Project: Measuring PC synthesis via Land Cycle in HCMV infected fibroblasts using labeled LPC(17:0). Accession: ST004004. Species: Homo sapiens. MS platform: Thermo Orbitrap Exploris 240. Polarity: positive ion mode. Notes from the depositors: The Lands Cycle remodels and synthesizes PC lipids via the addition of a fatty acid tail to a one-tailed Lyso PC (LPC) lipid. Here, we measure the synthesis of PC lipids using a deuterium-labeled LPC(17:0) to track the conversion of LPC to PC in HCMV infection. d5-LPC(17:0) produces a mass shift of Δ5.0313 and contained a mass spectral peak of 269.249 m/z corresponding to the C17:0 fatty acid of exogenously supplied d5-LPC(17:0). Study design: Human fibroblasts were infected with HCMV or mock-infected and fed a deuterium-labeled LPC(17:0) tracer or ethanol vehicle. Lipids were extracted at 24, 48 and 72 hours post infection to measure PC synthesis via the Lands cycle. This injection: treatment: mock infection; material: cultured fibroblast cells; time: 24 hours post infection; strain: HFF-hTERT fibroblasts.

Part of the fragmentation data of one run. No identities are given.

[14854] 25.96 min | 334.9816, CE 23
77.076 (519), 119.105 (524), 202.089 (999), 205.023 (700), 286.782 (524)

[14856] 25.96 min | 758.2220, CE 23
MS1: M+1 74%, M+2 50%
167.056 (89), 202.066 (82), 221.085 (128), 225.043 (101), 239.095 (176), 281.051 (316), 299.062 (999), 341.018 (81), 355.070 (552), 359.028 (450), 415.037 (362), 429.088 (662), 503.108 (603), 758.222 (75)

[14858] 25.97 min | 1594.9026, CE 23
164.525 (501), 186.121 (558), 202.089 (999), 287.191 (562), 305.512 (549), 568.715 (624), 572.371 (610), 852.576 (579), 922.127 (587), 941.346 (587), 1006.985 (650), 1162.799 (618)

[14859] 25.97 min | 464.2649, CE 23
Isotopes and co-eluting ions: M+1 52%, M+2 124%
54.965 (880), 69.935 (814), 101.115 (862), 110.056 (743), 223.994 (980), 231.750 (999), 275.342 (983)

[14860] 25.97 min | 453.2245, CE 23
51.074 (275), 58.949 (298), 102.101 (271), 169.875 (277), 202.066 (586), 202.089 (559), 214.919 (266), 252.913 (407), 311.828 (278), 364.008 (348), 453.224 (999)

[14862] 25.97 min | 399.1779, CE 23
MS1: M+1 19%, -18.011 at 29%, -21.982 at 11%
75.032 (21), 86.078 (21), 137.181 (28), 194.843 (23), 232.928 (23), 293.779 (24), 399.178 (999)

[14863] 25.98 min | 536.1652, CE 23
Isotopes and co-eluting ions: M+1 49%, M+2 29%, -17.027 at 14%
163.061 (216), 206.883 (220), 280.979 (247), 281.052 (309), 299.061 (999), 415.038 (378), 503.108 (366)

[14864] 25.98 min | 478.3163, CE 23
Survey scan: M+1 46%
57.901 (995), 84.950 (818), 161.935 (829), 373.276 (999)

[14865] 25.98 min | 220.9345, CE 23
90.977 (999), 105.034 (319), 105.995 (274), 143.087 (301)

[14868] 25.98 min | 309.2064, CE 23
55.760 (999), 58.503 (882), 64.770 (891), 72.490 (892), 82.205 (925), 82.799 (848), 152.243 (923), 174.593 (995), 189.935 (842), 231.929 (801), 241.434 (865)

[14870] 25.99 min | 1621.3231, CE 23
181.890 (556), 202.089 (999), 280.913 (589), 316.962 (563), 369.382 (529), 455.721 (636), 612.724 (579), 797.783 (669), 1210.296 (570)

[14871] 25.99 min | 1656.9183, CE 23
191.257 (725), 202.089 (999), 203.145 (843), 215.905 (640), 241.303 (656), 245.675 (692), 261.787 (793), 456.404 (795), 692.964 (643), 848.346 (674), 1107.252 (695)
